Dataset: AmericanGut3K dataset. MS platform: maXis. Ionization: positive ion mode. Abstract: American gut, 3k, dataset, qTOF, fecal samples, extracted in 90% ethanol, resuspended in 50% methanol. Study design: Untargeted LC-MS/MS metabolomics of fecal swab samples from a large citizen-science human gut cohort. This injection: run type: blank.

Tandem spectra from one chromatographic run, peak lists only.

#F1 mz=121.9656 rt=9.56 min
mz <- c(121.9652, 102.0844, 80.0141, 82.0665, 95.0595)
intensity <- c(999, 29, 22, 17, 15)

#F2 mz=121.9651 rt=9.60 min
mz <- c(121.9653, 122.0937, 122.0669, 121.0771)
intensity <- c(999, 83, 44, 43)

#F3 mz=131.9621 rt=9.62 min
mz <- c(121.9675, 86.0951, 114.0480, 114.0253)
intensity <- c(999, 139, 75, 67)

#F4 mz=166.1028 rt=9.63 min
mz <- c(124.0855, 125.0853, 149.0835, 84.0447, 83.0597, 148.0851)
intensity <- c(999, 105, 66, 64, 46, 45)

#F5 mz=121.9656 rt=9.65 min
mz <- c(121.9651, 112.9668, 80.9369)
intensity <- c(999, 27, 13)

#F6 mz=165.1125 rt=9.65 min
mz <- c(124.0846, 165.1110, 147.0904, 118.0626, 125.0684, 147.0629)
intensity <- c(999, 801, 181, 59, 59, 59)

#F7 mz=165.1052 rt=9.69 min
mz <- c(124.0863, 148.0854, 83.0585, 125.0874, 107.0589, 81.0401, 125.0689, 123.0656, 84.0427, 121.1164, 139.1286)
intensity <- c(999, 243, 146, 74, 72, 53, 53, 49, 47, 45, 45)

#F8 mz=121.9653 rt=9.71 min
mz <- c(121.9656, 77.0387, 103.9568, 107.0565)
intensity <- c(999, 38, 35, 34)

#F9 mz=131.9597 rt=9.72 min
mz <- c(121.9653, 131.9636, 86.0969, 111.0166, 87.0976)
intensity <- c(999, 109, 97, 51, 46)

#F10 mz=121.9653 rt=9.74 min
mz <- c(121.9648, 86.4571)
intensity <- c(999, 24)

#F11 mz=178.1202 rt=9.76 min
mz <- c(178.1218, 119.0455, 92.0547, 136.0868, 122.0595, 138.0681, 138.1045)
intensity <- c(999, 119, 54, 54, 41, 39, 30)

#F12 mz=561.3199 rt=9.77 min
mz <- c(559.3787, 561.3262, 559.5127, 282.2791, 107.9657, 515.2849, 310.3082, 515.3290, 184.8908, 559.5936, 299.1419, 346.9628, 169.0319, 516.3274, 327.3578, 291.1197, 517.0103, 109.0990, 490.9457, 512.8947, 540.3408, 558.4152)
intensity <- c(999, 989, 452, 390, 170, 134, 124, 118, 111, 108, 102, 102, 95, 92, 88, 85, 82, 75, 75, 75, 75, 75)
